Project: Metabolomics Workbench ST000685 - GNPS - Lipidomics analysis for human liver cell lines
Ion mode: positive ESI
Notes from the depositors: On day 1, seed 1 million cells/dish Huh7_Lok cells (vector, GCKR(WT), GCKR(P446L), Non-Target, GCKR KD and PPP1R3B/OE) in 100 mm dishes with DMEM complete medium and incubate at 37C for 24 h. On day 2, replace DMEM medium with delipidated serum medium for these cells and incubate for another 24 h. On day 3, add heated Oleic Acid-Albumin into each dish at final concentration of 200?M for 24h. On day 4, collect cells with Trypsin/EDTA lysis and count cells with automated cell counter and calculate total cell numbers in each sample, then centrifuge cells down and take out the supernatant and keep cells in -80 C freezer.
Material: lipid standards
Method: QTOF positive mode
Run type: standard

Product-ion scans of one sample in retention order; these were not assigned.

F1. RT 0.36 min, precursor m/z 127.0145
"m/z","I(rel) %"
"78.9932","5"
"94.9871","12"
"109.0022","32"
"112.9970","7"
"127.0121","100"

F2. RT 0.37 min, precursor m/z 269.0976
"m/z","I(rel) %"
"104.9925","99"
"186.9948","100"
"269.0973","14"

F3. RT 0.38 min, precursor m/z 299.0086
"m/z","I(rel) %"
"135.0022","100"
"167.0524","6"
"186.9989","5"
"217.0049","6"
"239.0859","6"
"258.9561","5"
"299.0089","32"

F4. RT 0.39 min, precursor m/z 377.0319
"m/z","I(rel) %"
"213.0256","100"
"295.0284","47"
"377.0323","34"

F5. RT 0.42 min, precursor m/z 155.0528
"m/z","I(rel) %"
"55.0569","8"
"69.0694","2"
"73.0773","12"
"79.0554","1"
"83.0869","1"
"95.0217","1"
"97.0640","2"
"98.9830","2"
"113.9519","1"
"114.0903","18"
"138.0301","2"
"155.0533","100"

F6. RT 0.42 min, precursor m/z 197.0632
"m/z","I(rel) %"
"124.0463","2"
"124.0546","1"
"136.0718","3"
"138.0278","11"
"141.0878","1"
"179.1045","3"
"197.0638","100"

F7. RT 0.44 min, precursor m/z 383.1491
"m/z","I(rel) %"
"239.0853","5"
"251.0858","5"
"301.1399","100"
"311.1192","10"
"323.1187","8"
"383.1506","72"

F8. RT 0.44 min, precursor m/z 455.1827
"m/z","I(rel) %"
"179.0504","2"
"239.0880","6"
"265.1337","2"
"267.1189","3"
"280.1254","4"
"311.1238","5"
"323.1187","4"
"334.9426","5"
"334.9847","3"
"352.1394","3"
"352.9525","7"
"367.1785","2"
"383.1506","8"
"455.1842","100"

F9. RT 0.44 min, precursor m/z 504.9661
"m/z","I(rel) %"
"104.9909","29"
"186.9950","70"
"258.9557","12"
"259.1220","8"
"268.9971","100"
"280.9758","6"
"298.9857","6"
"422.9190","5"
"422.9629","53"
"423.1541","22"
"444.9778","11"
"504.9692","47"

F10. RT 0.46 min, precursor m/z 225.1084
"m/z","I(rel) %"
"73.0637","6"
"74.0684","3"
"135.0413","9"
"146.1258","3"
"150.0655","18"
"164.9939","3"
"165.0031","3"
"179.1063","3"
"193.0849","19"
"207.0973","4"
"207.1349","5"
"208.1662","13"
"208.1781","5"
"225.1100","100"

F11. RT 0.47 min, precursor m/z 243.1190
"m/z","I(rel) %"
"81.0308","2"
"83.0640","3"
"95.0822","3"
"98.9746","7"
"115.0543","6"
"122.9434","6"
"141.0534","31"
"171.1006","2"
"211.1311","5"
"225.1507","4"
"243.1186","100"

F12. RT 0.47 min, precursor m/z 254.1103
"m/z","I(rel) %"
"85.0384","3"
"85.0677","1"
"123.0435","1"
"124.0805","1"
"152.0648","4"
"163.0726","9"
"181.0938","7"
"194.1151","2"
"195.0762","4"
"198.1192","2"
"237.1057","5"
"254.1097","100"

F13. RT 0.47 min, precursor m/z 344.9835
"m/z","I(rel) %"
"104.9925","19"
"262.9800","100"
"285.1556","7"
"328.0804","7"
"344.9842","62"

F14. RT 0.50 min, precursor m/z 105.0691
"m/z","I(rel) %"
"51.0254","39"
"51.0436","37"
"53.0452","8"
"64.0176","99"
"77.0400","89"
"79.0558","48"
"79.0721","10"
"103.0560","29"
"105.0700","100"

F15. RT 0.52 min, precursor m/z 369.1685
"m/z","I(rel) %"
"79.0576","2"
"105.0697","52"
"119.0487","5"
"128.9523","13"
"159.0818","4"
"185.0927","4"
"286.9439","5"
"287.1636","4"
"308.9556","3"
"309.1458","3"
"369.1716","100"

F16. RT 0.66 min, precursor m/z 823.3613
"m/z","I(rel) %"
"409.1614","27"
"437.1935","100"
"823.3632","35"

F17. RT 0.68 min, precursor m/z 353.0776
"m/z","I(rel) %"
"67.0522","2"
"74.0979","4"
"74.1076","2"
"75.1000","1"
"85.0403","2"
"128.9519","5"
"165.0972","1"
"233.0786","4"
"234.8964","2"
"265.1001","1"
"274.9771","1"
"293.2177","3"
"319.2969","2"
"353.0771","100"

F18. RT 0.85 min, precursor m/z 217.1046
"m/z","I(rel) %"
"55.0572","3"
"98.9749","22"
"111.0411","2"
"115.9585","3"
"129.0677","9"
"134.9886","8"
"155.0685","12"
"157.0138","8"
"157.1023","5"
"173.0775","4"
"174.9377","1"
"199.0231","1"
"199.1904","1"
"217.1044","100"

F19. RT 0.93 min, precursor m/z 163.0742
"m/z","I(rel) %"
"51.0255","7"
"53.0416","6"
"77.0394","51"
"105.0335","100"
"163.0742","83"

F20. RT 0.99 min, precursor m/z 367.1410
"m/z","I(rel) %"
"88.1124","22"
"89.1160","10"
"163.0741","3"
"306.9467","1"
"367.1418","100"

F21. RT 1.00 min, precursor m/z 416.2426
"m/z","I(rel) %"
"74.0976","100"
"88.1141","25"
"119.0836","36"
"120.0892","16"
"129.0525","11"
"216.9471","10"
"256.9577","5"
"399.2646","4"
"399.3187","12"
"399.3493","11"
"416.2402","63"

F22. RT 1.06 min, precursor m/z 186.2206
"m/z","I(rel) %"
"57.0724","20"
"71.0889","8"
"84.9948","17"
"85.1033","10"
"103.0156","2"
"186.2189","100"

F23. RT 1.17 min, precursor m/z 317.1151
"m/z","I(rel) %"
"98.9752","9"
"256.2628","4"
"256.9633","100"
"274.9741","25"
"281.2620","8"
"317.1129","46"

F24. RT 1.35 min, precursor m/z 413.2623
"m/z","I(rel) %"
"59.0627","2"
"88.1119","4"
"133.0629","6"
"189.0172","1"
"290.9607","2"
"292.8523","3"
"301.1417","7"
"308.9560","2"
"326.0040","1"
"330.9290","2"
"376.1354","2"
"377.3235","2"
"396.2695","1"
"413.2666","100"

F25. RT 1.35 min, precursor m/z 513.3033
"m/z","I(rel) %"
"146.9801","4"
"328.2911","23"
"410.9374","4"
"453.1819","4"
"453.2188","4"
"454.2332","71"
"513.3039","100"

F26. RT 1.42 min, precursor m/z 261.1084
"m/z","I(rel) %"
"98.9744","68"
"99.9799","18"
"140.0000","11"
"140.9654","5"
"141.0043","14"
"158.9949","13"
"159.0325","22"
"159.9995","13"
"160.0340","12"
"177.0055","7"
"201.0226","8"
"201.0590","11"
"220.0590","6"
"261.1085","100"

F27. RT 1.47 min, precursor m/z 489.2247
"m/z","I(rel) %"
"105.0698","41"
"119.0490","11"
"203.1108","2"
"209.1332","2"
"247.0952","3"
"249.1096","4"
"293.1015","8"
"368.8583","3"
"369.1678","12"
"383.1493","6"
"489.2276","100"

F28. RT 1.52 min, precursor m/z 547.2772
"m/z","I(rel) %"
"59.0621","17"
"119.0860","6"
"305.1350","1"
"404.2404","1"
"426.8827","1"
"530.3752","6"
"547.2772","100"

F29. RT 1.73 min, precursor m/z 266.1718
"m/z","I(rel) %"
"115.0752","4"
"122.0322","3"
"149.0224","37"
"150.0254","51"
"165.0041","6"
"181.0155","2"
"192.0732","2"
"206.0885","4"
"249.1696","6"
"266.1709","100"

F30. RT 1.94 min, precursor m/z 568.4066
"m/z","I(rel) %"
"104.1066","4"
"184.0719","17"
"492.3443","7"
"510.3543","100"
"568.4099","13"

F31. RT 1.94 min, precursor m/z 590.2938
"m/z","I(rel) %"
"104.1062","5"
"327.2876","5"
"473.2632","45"
"532.3373","87"
"590.2961","100"

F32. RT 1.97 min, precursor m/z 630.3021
"m/z","I(rel) %"
"203.0061","7"
"206.0531","4"
"262.0802","11"
"304.0218","5"
"360.0433","2"
"514.2589","6"
"527.2036","53"
"532.3385","11"
"545.2148","2"
"548.3036","8"
"630.3037","100"

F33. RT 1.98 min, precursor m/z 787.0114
"m/z","I(rel) %"
"473.2633","28"
"532.3362","100"
"533.3376","11"
"787.0078","12"

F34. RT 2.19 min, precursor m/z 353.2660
"m/z","I(rel) %"
"74.0961","11"
"121.0278","6"
"149.0240","41"
"165.1611","7"
"232.9206","6"
"234.8774","3"
"250.9210","6"
"292.8607","5"
"293.1784","6"
"335.1994","12"
"353.2662","100"

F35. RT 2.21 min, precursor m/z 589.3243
"m/z","I(rel) %"
"59.0596","1"
"59.0650","7"
"128.9556","1"
"398.3004","2"
"426.3335","10"
"442.3185","2"
"442.3414","3"
"589.3268","100"

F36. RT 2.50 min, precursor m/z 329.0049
"m/z","I(rel) %"
"80.9759","4"
"98.9845","100"
"128.9522","8"
"174.9914","42"
"176.9871","28"
"251.0020","34"
"251.0188","8"
"252.9965","40"
"311.2599","6"
"312.2928","7"
"329.0074","74"

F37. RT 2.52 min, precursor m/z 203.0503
"m/z","I(rel) %"
"82.9967","12"
"101.0089","8"
"119.0207","2"
"128.9521","2"
"143.0534","19"
"161.0313","10"
"161.0950","15"
"203.0526","100"

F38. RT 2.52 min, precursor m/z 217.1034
"m/z","I(rel) %"
"55.0573","3"
"98.9735","10"
"129.0667","3"
"132.9866","1"
"157.0131","8"
"217.1037","100"

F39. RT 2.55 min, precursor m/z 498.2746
"m/z","I(rel) %"
"88.1124","100"
"275.1508","5"
"344.9407","4"
"372.9706","27"
"377.8989","8"
"390.9837","9"
"498.2766","81"

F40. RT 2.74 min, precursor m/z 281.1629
"m/z","I(rel) %"
"121.0292","5"
"149.0223","49"
"150.0256","83"
"151.0271","100"
"207.0909","16"
"281.1608","13"

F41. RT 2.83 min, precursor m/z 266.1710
"m/z","I(rel) %"
"107.9684","3"
"115.0753","3"
"121.0276","3"
"122.0301","3"
"149.0225","47"
"150.0258","55"
"165.0028","4"
"192.0717","3"
"206.0888","3"
"224.0964","2"
"231.1601","2"
"249.1429","3"
"249.1704","3"
"266.1723","100"

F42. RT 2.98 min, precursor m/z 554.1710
"m/z","I(rel) %"
"207.0318","6"
"223.0624","25"
"266.9977","18"
"281.0511","18"
"285.0071","5"
"297.0801","6"
"299.0602","5"
"355.0699","67"
"371.1004","100"
"537.1497","9"
"537.4365","6"
"554.1758","18"

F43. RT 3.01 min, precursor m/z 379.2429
"m/z","I(rel) %"
"154.9299","2"
"172.9418","2"
"214.9523","13"
"232.0744","2"
"232.9616","2"
"250.0853","4"
"256.9663","3"
"258.9629","6"
"275.0122","2"
"296.9517","2"
"334.8862","2"
"335.2551","10"
"338.9617","2"
"379.2447","100"

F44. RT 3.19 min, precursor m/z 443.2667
"m/z","I(rel) %"
"309.2093","100"
"327.2202","35"
"383.2462","14"
"443.2674","98"

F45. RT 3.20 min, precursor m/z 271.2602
"m/z","I(rel) %"
"55.0620","4"
"57.0733","13"
"57.0820","11"
"67.0572","21"
"71.0864","9"
"85.1024","18"
"89.0609","24"
"117.0920","18"
"139.1078","7"
"167.0675","4"
"169.9631","7"
"201.1848","16"
"211.1290","19"
"271.2613","100"

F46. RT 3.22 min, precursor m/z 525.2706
"m/z","I(rel) %"
"213.0041","7"
"391.2129","21"
"409.2218","4"
"465.2499","100"
"525.2709","29"

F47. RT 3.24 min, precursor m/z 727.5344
"m/z","I(rel) %"
"301.1442","5"
"309.2082","24"
"327.2217","10"
"383.2467","8"
"401.2581","26"
"443.2660","5"
"533.2113","7"
"555.8904","6"
"623.2321","5"
"635.4971","18"
"653.5025","29"
"667.2308","5"
"667.5196","21"
"727.5397","100"

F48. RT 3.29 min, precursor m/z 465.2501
"m/z","I(rel) %"
"74.0976","3"
"180.9771","1"
"213.0038","7"
"275.0451","1"
"301.1396","7"
"339.0049","1"
"375.2214","4"
"391.2126","18"
"405.2292","10"
"409.2244","2"
"417.2040","1"
"423.2468","1"
"430.2689","3"
"465.2490","100"

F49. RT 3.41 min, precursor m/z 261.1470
"m/z","I(rel) %"
"71.9532","7"
"98.9757","100"
"99.9797","53"
"140.0004","24"
"140.9940","14"
"141.0024","19"
"158.9949","5"
"159.0324","43"
"160.0041","20"
"160.0358","38"
"178.0457","11"
"200.0552","17"
"201.0225","11"
"201.0619","8"

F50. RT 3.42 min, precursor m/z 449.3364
"m/z","I(rel) %"
"59.0617","100"
"367.2804","16"

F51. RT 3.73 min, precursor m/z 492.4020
"m/z","I(rel) %"
"102.1279","100"
"251.0474","9"
"307.1103","20"
"363.1716","39"
"419.2339","29"
"433.2702","5"
"475.2958","54"
"492.4040","45"

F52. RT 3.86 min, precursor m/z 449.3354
"m/z","I(rel) %"
"59.0618","100"
"449.3361","92"

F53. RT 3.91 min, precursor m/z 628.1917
"m/z","I(rel) %"
"207.0309","5"
"223.0620","25"
"266.9976","16"
"281.0493","17"
"285.0088","6"
"297.0808","8"
"341.0175","16"
"355.0686","91"
"371.0996","100"
"429.0871","15"
"445.1191","29"
"593.1555","8"
"611.1659","7"
"628.1927","59"

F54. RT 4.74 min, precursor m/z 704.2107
"m/z","I(rel) %"
"341.0173","9"
"343.0150","10"
"355.0691","23"
"356.0701","14"
"357.0669","29"
"371.1000","21"
"372.1010","12"
"373.0982","29"
"429.0876","10"
"431.0854","24"
"445.1199","11"
"447.1172","27"
"669.1740","13"
"704.2107","100"

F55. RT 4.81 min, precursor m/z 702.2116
"m/z","I(rel) %"
"223.0627","16"
"266.9977","11"
"281.0500","17"
"297.0810","11"
"299.0613","4"
"315.0927","4"
"341.0168","25"
"355.0689","66"
"359.0271","7"
"371.1000","76"
"429.0875","47"
"445.1192","46"
"667.1763","14"
"702.2122","100"

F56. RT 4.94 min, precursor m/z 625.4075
"m/z","I(rel) %"
"105.0697","14"
"119.0488","1"
"519.3279","2"
"625.4084","100"

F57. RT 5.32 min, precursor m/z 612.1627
"m/z","I(rel) %"
"207.0314","10"
"223.0622","34"
"225.0420","7"
"266.9975","6"
"281.0499","100"
"297.0810","75"
"299.0608","38"
"355.0695","95"
"371.1002","6"
"373.0801","8"
"595.1350","26"
"612.1632","76"

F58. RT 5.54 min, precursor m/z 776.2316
"m/z","I(rel) %"
"223.0621","7"
"266.9982","6"
"281.0503","16"
"297.0812","8"
"299.0613","5"
"341.0168","15"
"355.0687","46"
"371.1003","46"
"429.0877","22"
"445.1191","25"
"503.1068","15"
"519.1382","6"
"741.1937","16"
"776.2299","100"

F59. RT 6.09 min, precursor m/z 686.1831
"m/z","I(rel) %"
"223.0630","14"
"225.0405","4"
"266.9987","9"
"281.0504","21"
"297.0816","13"
"299.0597","6"
"341.0191","4"
"355.0692","81"
"371.0995","62"
"373.0795","6"
"429.0882","15"
"669.1571","4"
"686.1815","100"

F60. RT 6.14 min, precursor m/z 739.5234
"m/z","I(rel) %"
"556.5056","61"
"680.4977","100"

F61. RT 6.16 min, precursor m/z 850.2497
"m/z","I(rel) %"
"223.0630","3"
"266.9982","3"
"281.0504","8"
"297.0822","4"
"341.0175","9"
"355.0694","41"
"371.1004","34"
"429.0877","16"
"445.1198","19"
"503.1068","6"
"519.1371","4"
"577.1255","3"
"815.2133","15"
"850.2512","100"

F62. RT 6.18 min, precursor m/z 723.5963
"m/z","I(rel) %"
"184.0737","3"
"510.5178","2"
"516.5136","1"
"534.5197","1"
"540.5312","14"
"664.5245","31"
"723.5976","100"

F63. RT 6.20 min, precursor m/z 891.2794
"m/z","I(rel) %"
"59.0620","17"
"184.0741","4"
"580.5427","4"
"739.5797","5"
"830.5207","1"
"831.0373","4"
"831.5398","3"
"891.2844","100"

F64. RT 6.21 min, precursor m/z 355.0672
"m/z","I(rel) %"
"57.0766","18"
"59.0510","18"
"73.0492","14"
"138.9935","28"
"164.9851","31"
"165.0748","41"
"166.0754","21"
"175.1293","21"
"242.1197","50"
"250.9706","38"
"265.0592","39"
"266.9977","85"
"295.2360","55"
"355.0668","100"

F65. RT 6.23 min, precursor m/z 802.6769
"m/z","I(rel) %"
"223.9714","8"
"253.2536","7"
"327.2877","6"
"340.2833","4"
"445.2008","22"
"463.2120","16"
"532.2357","44"
"550.2472","5"
"577.6914","5"
"579.5356","100"
"715.4585","85"
"717.5864","8"
"742.5919","5"
"802.6797","88"

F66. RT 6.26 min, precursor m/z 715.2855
"m/z","I(rel) %"
"184.0731","26"
"211.0374","4"
"445.2037","100"
"445.2355","6"
"463.2127","36"

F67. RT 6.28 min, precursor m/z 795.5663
"m/z","I(rel) %"
"262.0501","54"
"795.5673","100"

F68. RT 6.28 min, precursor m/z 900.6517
"m/z","I(rel) %"
"184.0717","15"
"367.1359","1"
"579.5335","1"
"630.1298","1"
"630.2006","1"
"717.5881","18"
"739.5687","1"
"815.5484","1"
"840.4627","4"
"840.5171","1"
"840.5423","2"
"897.7413","2"
"900.6539","100"

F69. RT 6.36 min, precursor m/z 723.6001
"m/z","I(rel) %"
"184.0740","5"
"510.5193","2"
"516.5159","2"
"540.5331","14"
"664.5253","28"
"723.5975","100"

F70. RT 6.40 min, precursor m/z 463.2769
"m/z","I(rel) %"
"73.0477","2"
"136.9985","6"
"155.0108","7"
"211.0335","3"
"253.2549","3"
"327.2882","12"
"342.0149","8"
"342.9970","3"
"380.9560","7"
"402.9372","2"
"430.0834","7"
"445.3809","3"
"446.1192","10"
"463.2826","100"

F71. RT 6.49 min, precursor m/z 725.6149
"m/z","I(rel) %"
"335.1184","3"
"335.1316","3"
"413.2642","5"
"542.5482","27"
"665.5347","15"
"666.5358","47"
"725.6081","100"

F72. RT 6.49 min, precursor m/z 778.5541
"m/z","I(rel) %"
"516.5223","5"
"556.5060","31"
"579.5337","100"
"680.4990","27"
"718.4571","6"
"739.5794","4"
"778.5557","28"

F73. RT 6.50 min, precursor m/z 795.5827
"m/z","I(rel) %"
"579.5349","100"
"778.5612","16"
"795.5839","9"

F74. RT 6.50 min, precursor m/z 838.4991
"m/z","I(rel) %"
"568.2433","4"
"721.4688","7"
"721.4855","4"
"721.5123","9"
"753.5746","2"
"778.5580","5"
"780.4790","1"
"780.5066","4"
"780.5519","2"
"838.5011","100"

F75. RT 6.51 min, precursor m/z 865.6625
"m/z","I(rel) %"
"88.1133","6"
"579.5404","27"
"594.2043","17"
"679.4935","12"
"780.4858","19"
"780.5519","26"
"805.4942","13"
"865.6682","100"

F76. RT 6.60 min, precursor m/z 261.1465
"m/z","I(rel) %"
"98.9752","100"
"99.9781","19"
"102.1275","4"
"140.0017","38"
"141.0040","30"
"158.9957","12"
"159.0316","19"
"159.0464","7"
"159.9999","6"
"160.0351","11"
"177.0443","13"
"201.0174","17"
"201.0643","12"
"219.0899","7"

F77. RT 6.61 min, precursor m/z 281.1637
"m/z","I(rel) %"
"121.0273","5"
"149.0224","65"
"150.0256","92"
"151.0275","100"
"206.0888","9"
"207.0913","16"
"281.1659","15"

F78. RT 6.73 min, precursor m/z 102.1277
"m/z","I(rel) %"
"58.0677","7"
"60.0473","62"
"60.0832","37"
"102.1294","100"

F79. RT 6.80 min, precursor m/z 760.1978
"m/z","I(rel) %"
"184.0723","80"
"223.0635","9"
"266.9969","5"
"281.0508","11"
"297.0838","5"
"355.0694","40"
"371.1009","50"
"429.0884","13"
"445.1222","6"
"760.2017","100"

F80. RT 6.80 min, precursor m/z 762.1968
"m/z","I(rel) %"
"184.0719","13"
"185.0750","3"
"223.0612","4"
"281.0521","5"
"283.0477","3"
"355.0682","17"
"356.0701","8"
"357.0664","14"
"371.1020","16"
"372.1011","11"
"373.0982","19"
"431.0848","5"
"447.1169","4"
"762.2014","100"

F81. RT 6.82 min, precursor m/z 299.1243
"m/z","I(rel) %"
"57.0725","7"
"96.9523","9"
"130.9381","100"
"153.0133","9"
"186.9998","94"
"238.9334","7"
"243.0627","42"
"257.9606","4"
"281.0519","11"
"281.1993","10"
"299.1270","68"

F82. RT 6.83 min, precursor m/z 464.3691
"m/z","I(rel) %"
"74.0975","54"
"171.1378","18"
"343.0158","7"
"431.0866","4"
"445.7061","2"
"447.1165","5"
"447.3748","18"
"464.3754","100"

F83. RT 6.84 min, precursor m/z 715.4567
"m/z","I(rel) %"
"192.9582","2"
"389.1665","1"
"441.3333","1"
"445.2034","18"
"463.2125","12"
"579.5336","1"
"680.5505","1"
"715.4603","100"

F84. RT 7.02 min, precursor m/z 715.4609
"m/z","I(rel) %"
"192.9544","1"
"389.1800","2"
"407.1889","1"
"441.3178","1"
"442.3252","2"
"445.2019","20"
"463.2115","12"
"551.5161","1"
"552.5038","4"
"579.5346","1"
"713.1702","1"
"715.4587","100"

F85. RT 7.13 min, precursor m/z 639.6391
"m/z","I(rel) %"
"88.1128","94"
"264.2679","11"
"534.5250","23"
"552.5315","7"
"639.6389","100"

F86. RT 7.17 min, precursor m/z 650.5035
"m/z","I(rel) %"
"334.2412","21"
"352.2521","10"
"370.2620","1"
"394.2631","2"
"542.4589","2"
"560.4683","1"
"572.4690","3"
"590.4745","2"
"632.4919","2"
"650.5020","100"

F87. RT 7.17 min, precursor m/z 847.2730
"m/z","I(rel) %"
"264.2671","1"
"562.5031","3"
"571.5082","31"
"572.0082","10"
"847.2700","100"

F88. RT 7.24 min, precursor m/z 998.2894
"m/z","I(rel) %"
"266.9984","2"
"281.0510","5"
"297.0823","2"
"299.0619","1"
"341.0180","5"
"355.0699","19"
"371.1013","21"
"415.0370","1"
"429.0887","14"
"445.1200","13"
"503.1074","7"
"519.1394","2"
"963.2535","10"
"998.2909","100"

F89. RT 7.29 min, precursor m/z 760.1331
"m/z","I(rel) %"
"184.0721","12"
"445.2037","8"
"463.2129","6"
"492.3484","31"
"579.5330","100"
"601.5303","9"
"603.9015","8"
"625.4214","9"
"628.2653","19"
"671.3222","7"
"715.4605","14"
"717.4699","8"
"739.0314","27"
"758.5086","7"

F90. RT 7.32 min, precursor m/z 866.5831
"m/z","I(rel) %"
"579.5381","5"
"601.5123","6"
"725.5114","13"
"784.5826","90"
"866.5881","100"

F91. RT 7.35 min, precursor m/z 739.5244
"m/z","I(rel) %"
"445.1992","2"
"492.3348","2"
"543.1816","4"
"556.5049","10"
"568.2059","4"
"579.5336","46"
"580.5385","25"
"586.2230","17"
"599.2009","4"
"629.2634","5"
"680.4989","18"
"715.4610","3"
"739.5269","100"
